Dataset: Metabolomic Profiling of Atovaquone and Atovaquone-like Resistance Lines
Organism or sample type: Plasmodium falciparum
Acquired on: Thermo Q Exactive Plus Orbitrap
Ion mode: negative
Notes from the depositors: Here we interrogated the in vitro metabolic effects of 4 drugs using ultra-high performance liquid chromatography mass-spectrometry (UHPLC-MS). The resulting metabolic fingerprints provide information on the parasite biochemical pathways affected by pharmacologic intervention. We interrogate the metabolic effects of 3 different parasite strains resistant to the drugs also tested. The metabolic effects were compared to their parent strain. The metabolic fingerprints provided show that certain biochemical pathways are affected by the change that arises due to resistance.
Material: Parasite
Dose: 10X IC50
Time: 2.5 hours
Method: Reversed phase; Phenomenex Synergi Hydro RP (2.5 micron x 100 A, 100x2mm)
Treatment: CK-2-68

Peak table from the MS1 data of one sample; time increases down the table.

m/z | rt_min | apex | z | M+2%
280.020 | 5.80 | 2.1e5 | - | -
438.236 | 5.80 | 1.1e5 | - | -
340.937 | 5.82 | 1.2e5 | 1 | -
295.141 | 5.86 | 1.1e5 | 1 | -
201.957 | 5.91 | 2.4e5 | - | -
118.927 | 5.91 | 2.0e5 | - | -
164.093 | 5.91 | 9.0e4 | - | -
218.140 | 5.92 | 6.1e5 | - | -
171.139 | 5.92 | 2.0e5 | - | -
232.059 | 5.92 | 1.4e5 | 1 | -
129.092 | 5.92 | 1.3e5 | - | -
404.064 | 5.92 | 1.3e5 | 1 | -
337.026 | 5.92 | 1.2e5 | - | -
165.069 | 5.92 | 9.8e4 | - | -
260.059 | 5.93 | 6.3e5 | 1 | 3
322.061 | 5.93 | 5.3e5 | 1 | -
328.078 | 5.93 | 2.4e5 | 1 | -
351.133 | 5.94 | 6.9e5 | 1 | -
329.151 | 5.94 | 2.9e5 | 1 | -
303.989 | 5.94 | 2.8e5 | 1 | -
222.030 | 5.94 | 1.9e5 | 1 | 30
262.048 | 5.94 | 1.4e5 | 1 | -
256.119 | 5.94 | 1.3e5 | 1 | -
284.030 | 5.94 | 1.2e5 | 1 | -
427.119 | 5.94 | 9.8e4 | 1 | -
179.056 | 5.95 | 6.9e5 | 1 | -
147.045 | 5.95 | 3.9e5 | - | -
118.927 | 5.95 | 2.2e5 | - | -
272.054 | 5.98 | 4.3e5 | 1 | -
447.063 | 6.00 | 1.1e5 | 1 | -
382.112 | 6.00 | 1.0e5 | - | -
274.104 | 6.01 | 3.5e5 | 1 | -
307.984 | 6.06 | 1.4e5 | 1 | -
165.040 | 6.06 | 1.3e5 | - | -
277.054 | 6.09 | 3.8e5 | 1 | -
294.976 | 6.09 | 1.5e5 | 1 | -
487.252 | 6.12 | 1.1e5 | 1 | -
167.997 | 6.13 | 9.0e4 | - | -
105.019 | 6.16 | 2.6e5 | - | -
149.045 | 6.19 | 1.1e5 | - | -
336.087 | 6.19 | 1.1e5 | 1 | -
544.978 | 6.22 | 1.4e5 | - | -
269.075 | 6.22 | 1.4e5 | 1 | -
349.077 | 6.25 | 1.9e5 | 1 | 11
467.035 | 6.27 | 6.3e5 | 1 | -
543.021 | 6.27 | 1.1e5 | - | -
549.038 | 6.28 | 1.0e5 | - | -
119.035 | 6.31 | 1.5e5 | - | -
119.035 | 6.47 | 1.4e5 | - | -
209.963 | 6.51 | 1.2e5 | - | -
313.102 | 6.52 | 1.1e5 | 1 | -
241.012 | 6.54 | 1.3e5 | - | -
282.084 | 6.56 | 5.4e5 | 1 | -
202.987 | 6.60 | 1.8e5 | - | -
251.974 | 6.60 | 1.5e5 | - | -
236.971 | 6.63 | 2.3e5 | - | -
221.983 | 6.63 | 1.2e5 | 1 | 42
116.921 | 6.63 | 9.6e4 | - | -
234.976 | 6.65 | 6.3e5 | - | -
291.989 | 6.65 | 6.2e5 | 1 | 12
269.075 | 6.65 | 6.1e5 | 1 | -
263.994 | 6.65 | 5.3e5 | 1 | -
142.020 | 6.65 | 4.9e5 | - | -
158.119 | 6.65 | 4.2e5 | 1 | -
135.045 | 6.65 | 1.5e5 | - | -
201.025 | 6.65 | 1.5e5 | 1 | 14
176.093 | 6.65 | 9.8e4 | - | -
233.964 | 6.65 | 9.2e4 | - | -
347.019 | 6.66 | 1.1e5 | - | -
345.062 | 6.66 | 1.1e5 | 1 | -
174.113 | 6.66 | 1.1e5 | - | -
260.976 | 6.72 | 1.9e5 | - | -
367.052 | 6.72 | 1.7e5 | 1 | -
254.959 | 6.74 | 7.0e5 | 1 | -
101.024 | 6.74 | 1.3e5 | - | -
210.910 | 6.74 | 1.2e5 | - | -
298.931 | 6.74 | 1.1e5 | - | -
164.957 | 6.74 | 1.1e5 | - | -
336.887 | 6.75 | 1.5e5 | - | -
191.073 | 6.77 | 1.9e5 | - | -
212.910 | 6.77 | 1.3e5 | - | -
194.906 | 6.77 | 1.2e5 | - | -
434.864 | 6.77 | 1.1e5 | - | -
269.923 | 6.78 | 4.4e5 | 1 | -
198.918 | 6.78 | 2.3e5 | - | -
241.928 | 6.78 | 1.1e5 | - | -
532.841 | 6.78 | 1.1e5 | - | -
330.870 | 6.79 | 2.0e5 | - | -
159.939 | 6.80 | 5.6e5 | - | -
139.980 | 6.80 | 2.7e5 | - | -
161.936 | 6.80 | 1.8e5 | - | -
117.036 | 6.80 | 1.1e5 | - | -
96.952 | 6.80 | 9.0e4 | - | -
216.961 | 6.81 | 4.2e5 | - | -
190.965 | 6.81 | 3.8e5 | 1 | -
162.931 | 6.81 | 2.9e5 | - | -
526.824 | 6.81 | 1.7e5 | - | -
307.879 | 6.81 | 1.3e5 | - | -
247.858 | 6.81 | 1.3e5 | - | -
119.032 | 6.81 | 1.1e5 | - | -
215.965 | 6.81 | 1.0e5 | - | -
158.941 | 6.81 | 9.7e4 | - | -
216.854 | 6.82 | 4.5e5 | - | -
443.812 | 6.82 | 1.0e5 | - | -
96.979 | 6.83 | 4.3e5 | - | -
96.960 | 6.83 | 3.6e5 | - | -
230.869 | 6.83 | 1.6e5 | - | -
135.030 | 6.83 | 1.5e5 | - | -
96.986 | 6.83 | 1.2e5 | - | -
217.854 | 6.83 | 1.0e5 | - | -
579.068 | 6.84 | 3.6e5 | 1 | -
178.940 | 6.84 | 2.7e5 | - | -
194.901 | 6.84 | 2.6e5 | - | -
775.022 | 6.84 | 1.5e5 | - | -
677.045 | 6.85 | 1.8e5 | 1 | -
238.913 | 6.85 | 1.2e5 | - | -
195.051 | 6.86 | 5.6e5 | - | -
216.854 | 6.86 | 4.5e5 | - | -
294.871 | 6.86 | 2.8e5 | - | -
190.966 | 6.87 | 3.2e5 | - | -
706.813 | 6.87 | 2.1e5 | - | -
194.897 | 6.87 | 9.1e4 | - | -
96.960 | 6.88 | 6.4e5 | - | -
133.014 | 6.88 | 3.6e5 | - | -
191.020 | 6.88 | 1.8e5 | - | -
608.836 | 6.89 | 3.6e5 | - | -
292.974 | 6.89 | 1.3e5 | - | -
510.859 | 6.90 | 7.1e5 | - | -
197.895 | 6.90 | 6.2e5 | - | -
119.035 | 6.90 | 3.0e5 | - | -
639.766 | 6.90 | 1.9e5 | - | -
96.952 | 6.91 | 1.9e5 | - | -
96.950 | 6.91 | 1.3e5 | - | -
96.989 | 6.91 | 1.2e5 | - | -
194.918 | 6.92 | 3.5e5 | - | -
116.921 | 6.92 | 1.6e5 | - | -
194.974 | 6.92 | 4.4e5 | - | -
624.801 | 6.92 | 2.4e5 | - | -
198.899 | 6.92 | 9.4e4 | - | -
96.953 | 6.93 | 2.3e5 | - | -
292.976 | 6.93 | 1.5e5 | - | -
96.952 | 6.96 | 3.1e5 | - | -
194.975 | 6.96 | 2.7e5 | - | -
194.918 | 6.97 | 5.4e5 | - | -
194.901 | 6.97 | 2.5e5 | - | -
96.957 | 6.97 | 2.1e5 | - | -
292.871 | 6.97 | 2.1e5 | - | -
134.047 | 6.97 | 1.7e5 | - | -
176.911 | 6.97 | 1.2e5 | - | -
96.986 | 6.98 | 3.9e5 | - | -
96.834 | 6.98 | 3.6e5 | - | -
96.951 | 6.98 | 1.6e5 | - | -
178.884 | 6.98 | 9.2e4 | - | -
96.989 | 6.99 | 2.6e5 | - | -
132.923 | 6.99 | 2.2e5 | - | -
96.943 | 6.99 | 1.8e5 | - | -
541.788 | 6.99 | 1.2e5 | - | -
541.024 | 7.00 | 2.7e5 | - | -
96.949 | 7.00 | 2.2e5 | - | -
495.867 | 7.00 | 1.2e5 | - | -
195.002 | 7.00 | 1.1e5 | - | -
443.047 | 7.01 | 6.7e5 | - | -
96.952 | 7.01 | 5.2e5 | - | -
496.863 | 7.01 | 4.1e5 | - | -
194.981 | 7.01 | 2.9e5 | - | -
96.957 | 7.01 | 2.9e5 | - | -
96.950 | 7.01 | 2.8e5 | - | -
194.912 | 7.01 | 2.5e5 | - | -
639.001 | 7.01 | 2.3e5 | - | -
304.115 | 7.01 | 2.2e5 | - | -
398.886 | 7.02 | 4.6e5 | - | -
119.035 | 7.02 | 3.3e5 | - | -
588.858 | 7.02 | 2.0e5 | - | -
736.978 | 7.02 | 1.9e5 | - | -
96.942 | 7.02 | 1.6e5 | - | -
234.098 | 7.02 | 1.0e5 | - | -
97.976 | 7.02 | 9.3e4 | - | -
96.960 | 7.03 | 7.2e5 | - | -
198.893 | 7.03 | 1.7e5 | - | -
194.974 | 7.04 | 6.0e5 | - | -
114.934 | 7.04 | 5.3e5 | - | -
96.987 | 7.04 | 4.8e5 | - | -
96.834 | 7.04 | 4.0e5 | - | -
96.957 | 7.04 | 3.4e5 | - | -
97.105 | 7.04 | 2.2e5 | - | -
194.979 | 7.04 | 2.0e5 | - | -
194.559 | 7.04 | 1.8e5 | - | -
402.092 | 7.04 | 1.6e5 | - | -
195.333 | 7.04 | 1.0e5 | - | -
96.952 | 7.05 | 3.5e5 | - | -
118.927 | 7.05 | 3.0e5 | - | -
292.974 | 7.05 | 2.0e5 | - | -
176.960 | 7.05 | 1.4e5 | - | -
195.002 | 7.05 | 1.1e5 | - | -
194.897 | 7.06 | 2.1e5 | - | -
194.986 | 7.06 | 9.2e4 | - | -
194.982 | 7.07 | 2.0e5 | - | -
194.975 | 7.08 | 5.3e5 | - | -
97.974 | 7.08 | 5.1e5 | - | -
569.082 | 7.08 | 4.2e5 | - | -
531.126 | 7.08 | 4.2e5 | 1 | -
88.048 | 7.08 | 3.9e5 | 1 | -
667.059 | 7.08 | 3.1e5 | - | -
765.036 | 7.08 | 2.9e5 | - | -
194.900 | 7.08 | 2.8e5 | - | -
782.808 | 7.08 | 2.7e5 | - | -
220.943 | 7.08 | 2.6e5 | - | -
194.994 | 7.08 | 2.1e5 | - | -
292.976 | 7.08 | 1.7e5 | - | -
292.984 | 7.08 | 1.1e5 | - | -
138.980 | 7.08 | 1.0e5 | - | -
96.982 | 7.09 | 5.8e5 | - | -
139.980 | 7.09 | 5.5e5 | - | -
162.077 | 7.09 | 3.1e5 | - | -
119.035 | 7.09 | 3.1e5 | - | -
716.006 | 7.09 | 1.9e5 | - | -
194.910 | 7.09 | 1.5e5 | - | -
254.913 | 7.09 | 1.2e5 | - | -
171.103 | 7.09 | 1.1e5 | - | -
194.891 | 7.09 | 9.8e4 | - | -
292.968 | 7.09 | 9.3e4 | - | -
96.986 | 7.11 | 6.3e5 | - | -
96.953 | 7.11 | 4.4e5 | - | -
194.995 | 7.11 | 2.8e5 | - | -
195.952 | 7.11 | 1.9e5 | - | -
195.002 | 7.11 | 1.2e5 | - | -
154.975 | 7.11 | 1.2e5 | - | -
397.890 | 7.11 | 1.2e5 | - | -
512.822 | 7.11 | 1.1e5 | - | -
251.071 | 7.12 | 1.8e5 | - | -
300.909 | 7.12 | 1.1e5 | - | -
292.987 | 7.13 | 1.1e5 | - | -
132.946 | 7.13 | 5.2e5 | - | -
293.927 | 7.13 | 4.5e5 | - | -
490.881 | 7.13 | 3.3e5 | - | -
122.966 | 7.13 | 3.0e5 | - | -
176.056 | 7.13 | 2.4e5 | - | -
292.872 | 7.13 | 2.3e5 | - | -
176.912 | 7.13 | 1.7e5 | - | -
177.940 | 7.13 | 1.7e5 | - | -
292.833 | 7.13 | 9.9e4 | - | -
202.932 | 7.13 | 9.0e4 | - | -
184.985 | 7.15 | 1.5e5 | - | -
194.974 | 7.16 | 5.6e5 | - | -
96.987 | 7.16 | 5.6e5 | - | -
292.973 | 7.16 | 2.0e5 | - | -
96.942 | 7.16 | 1.8e5 | - | -
174.947 | 7.17 | 6.6e5 | - | -
96.834 | 7.17 | 4.4e5 | - | -
96.982 | 7.17 | 3.5e5 | - | -
96.949 | 7.17 | 2.8e5 | - | -
96.989 | 7.17 | 2.2e5 | - | -
135.030 | 7.17 | 1.0e5 | - | -
96.880 | 7.18 | 1.9e5 | - | -
194.559 | 7.18 | 1.8e5 | - | -
96.989 | 7.19 | 2.3e5 | - | -
537.738 | 7.19 | 2.1e5 | - | -
97.059 | 7.19 | 2.0e5 | - | -
96.987 | 7.20 | 4.6e5 | - | -
96.953 | 7.20 | 3.6e5 | - | -
343.020 | 7.20 | 3.4e5 | - | -
195.202 | 7.20 | 9.1e4 | - | -
96.981 | 7.21 | 3.3e5 | - | -
194.980 | 7.21 | 1.8e5 | - | -
177.940 | 7.21 | 1.3e5 | - | -
194.914 | 7.21 | 1.2e5 | - | -
625.012 | 7.21 | 1.2e5 | - | -
194.907 | 7.21 | 1.0e5 | - | -
187.001 | 7.21 | 9.6e4 | - | -
194.975 | 7.22 | 3.9e5 | - | -
757.920 | 7.22 | 2.8e5 | - | -
96.950 | 7.22 | 2.8e5 | - | -
722.989 | 7.22 | 1.9e5 | - | -
115.040 | 7.22 | 1.6e5 | - | -
96.983 | 7.22 | 1.5e5 | - | -
201.017 | 7.22 | 1.2e5 | - | -
527.035 | 7.22 | 1.1e5 | - | -
194.919 | 7.23 | 4.6e5 | - | -
119.035 | 7.23 | 3.1e5 | - | -
292.872 | 7.23 | 1.7e5 | - | -
176.912 | 7.23 | 1.1e5 | - | -
96.982 | 7.24 | 2.7e5 | - | -
96.961 | 7.24 | 2.3e5 | - | -
96.979 | 7.25 | 6.4e5 | - | -
96.952 | 7.25 | 3.7e5 | - | -
194.974 | 7.26 | 4.0e5 | - | -
89.024 | 7.26 | 3.6e5 | - | -
292.973 | 7.26 | 1.5e5 | - | -
96.879 | 7.26 | 1.2e5 | - | -
96.987 | 7.27 | 2.1e5 | - | -
194.920 | 7.28 | 3.1e5 | - | -
101.934 | 7.28 | 1.9e5 | - | -
97.060 | 7.28 | 1.5e5 | - | -
292.976 | 7.28 | 1.3e5 | - | -
194.982 | 7.28 | 1.2e5 | - | -
308.978 | 7.29 | 2.5e5 | - | -
96.989 | 7.29 | 1.4e5 | - | -
134.047 | 7.29 | 1.4e5 | - | -
417.021 | 7.29 | 9.9e4 | - | -
211.001 | 7.30 | 5.4e5 | - | -
650.930 | 7.31 | 5.9e5 | 1 | 7
140.986 | 7.31 | 4.1e5 | - | -
748.907 | 7.31 | 2.4e5 | - | -
194.917 | 7.31 | 1.1e5 | - | -
199.001 | 7.32 | 1.2e5 | - | -
96.834 | 7.33 | 1.3e5 | - | -
96.979 | 7.34 | 3.5e5 | - | -
617.029 | 7.34 | 2.9e5 | 1 | -
237.062 | 7.34 | 1.7e5 | - | -
194.927 | 7.34 | 9.8e4 | - | -
715.006 | 7.35 | 1.5e5 | - | -
770.889 | 7.35 | 9.5e4 | - | -
574.935 | 7.36 | 3.4e5 | - | -
476.958 | 7.36 | 2.5e5 | - | -
672.912 | 7.36 | 1.7e5 | - | -
358.948 | 7.36 | 1.6e5 | - | -
378.981 | 7.37 | 1.8e5 | - | -
291.989 | 7.37 | 1.6e5 | - | -
172.134 | 7.38 | 2.6e5 | 1 | -
96.979 | 7.38 | 2.2e5 | - | -
304.230 | 7.38 | 1.9e5 | 1 | -
269.923 | 7.38 | 1.6e5 | - | -
161.936 | 7.38 | 1.4e5 | - | -
100.040 | 7.38 | 9.4e4 | - | -
159.939 | 7.39 | 4.2e5 | - | -
174.113 | 7.39 | 2.5e5 | - | -
191.073 | 7.39 | 2.5e5 | - | -
158.119 | 7.39 | 2.2e5 | - | -
249.978 | 7.39 | 2.0e5 | - | -
330.870 | 7.39 | 2.0e5 | - | -
172.098 | 7.39 | 1.7e5 | - | -
428.847 | 7.39 | 1.5e5 | - | -
118.927 | 7.39 | 1.4e5 | - | -
232.119 | 7.39 | 1.3e5 | - | -
263.994 | 7.39 | 1.3e5 | - | -
232.975 | 7.39 | 1.1e5 | - | -
143.071 | 7.39 | 9.4e4 | - | -
254.959 | 7.40 | 6.4e5 | 1 | -
618.984 | 7.40 | 2.3e5 | 1 | -
204.124 | 7.40 | 2.1e5 | 1 | -
198.918 | 7.40 | 2.1e5 | - | -
234.135 | 7.40 | 1.4e5 | - | -
214.181 | 7.40 | 1.3e5 | - | -
157.087 | 7.40 | 1.3e5 | - | -
121.031 | 7.40 | 1.1e5 | - | -
212.910 | 7.40 | 9.7e4 | - | -
272.187 | 7.40 | 9.1e4 | - | -
521.006 | 7.41 | 2.3e5 | 1 | -
716.961 | 7.41 | 1.4e5 | - | -
423.030 | 7.43 | 5.7e5 | - | -
158.939 | 7.43 | 4.3e5 | - | -
190.965 | 7.43 | 3.2e5 | - | -
216.854 | 7.43 | 2.5e5 | - | -
131.944 | 7.43 | 2.4e5 | - | -
326.119 | 7.43 | 2.3e5 | - | -
230.869 | 7.43 | 2.1e5 | - | -
386.114 | 7.43 | 1.8e5 | - | -
210.901 | 7.43 | 1.6e5 | - | -
128.950 | 7.43 | 1.1e5 | - | -
200.859 | 7.43 | 1.1e5 | - | -
163.039 | 7.43 | 1.0e5 | - | -
484.091 | 7.43 | 9.0e4 | - | -
162.931 | 7.44 | 5.5e5 | - | -
348.158 | 7.44 | 2.1e5 | 1 | -
116.921 | 7.44 | 1.7e5 | - | -
288.137 | 7.44 | 9.9e4 | - | -
118.036 | 7.44 | 8.9e4 | - | -
142.972 | 7.45 | 6.5e5 | - | -
119.032 | 7.45 | 4.1e5 | 1 | -
144.968 | 7.45 | 4.1e5 | - | -
117.036 | 7.45 | 3.6e5 | - | -
109.008 | 7.45 | 2.6e5 | 1 | 57
164.927 | 7.45 | 2.5e5 | - | -
129.015 | 7.45 | 2.1e5 | - | -
153.015 | 7.45 | 1.7e5 | - | -
137.043 | 7.45 | 1.7e5 | - | -
188.975 | 7.45 | 1.6e5 | - | -
107.013 | 7.45 | 1.5e5 | - | -
189.974 | 7.45 | 1.4e5 | - | -
118.924 | 7.45 | 1.1e5 | - | -
348.195 | 7.45 | 9.2e4 | - | -
208.953 | 7.46 | 5.3e5 | - | -
191.020 | 7.46 | 5.3e5 | 1 | -
273.218 | 7.46 | 3.0e5 | - | -
85.008 | 7.46 | 2.9e5 | - | -
139.038 | 7.46 | 2.7e5 | - | -
190.971 | 7.46 | 2.6e5 | - | -
331.260 | 7.46 | 2.2e5 | - | -
149.043 | 7.46 | 2.2e5 | - | -
175.097 | 7.46 | 1.9e5 | - | -
275.198 | 7.46 | 1.7e5 | - | -
280.239 | 7.46 | 1.6e5 | - | -
155.071 | 7.46 | 1.6e5 | - | -
141.976 | 7.46 | 1.5e5 | - | -
165.035 | 7.46 | 1.4e5 | - | -
125.023 | 7.46 | 1.2e5 | - | -
108.012 | 7.46 | 1.2e5 | - | -
204.124 | 7.46 | 1.2e5 | - | -
154.975 | 7.46 | 1.2e5 | - | -
158.974 | 7.46 | 1.2e5 | - | -
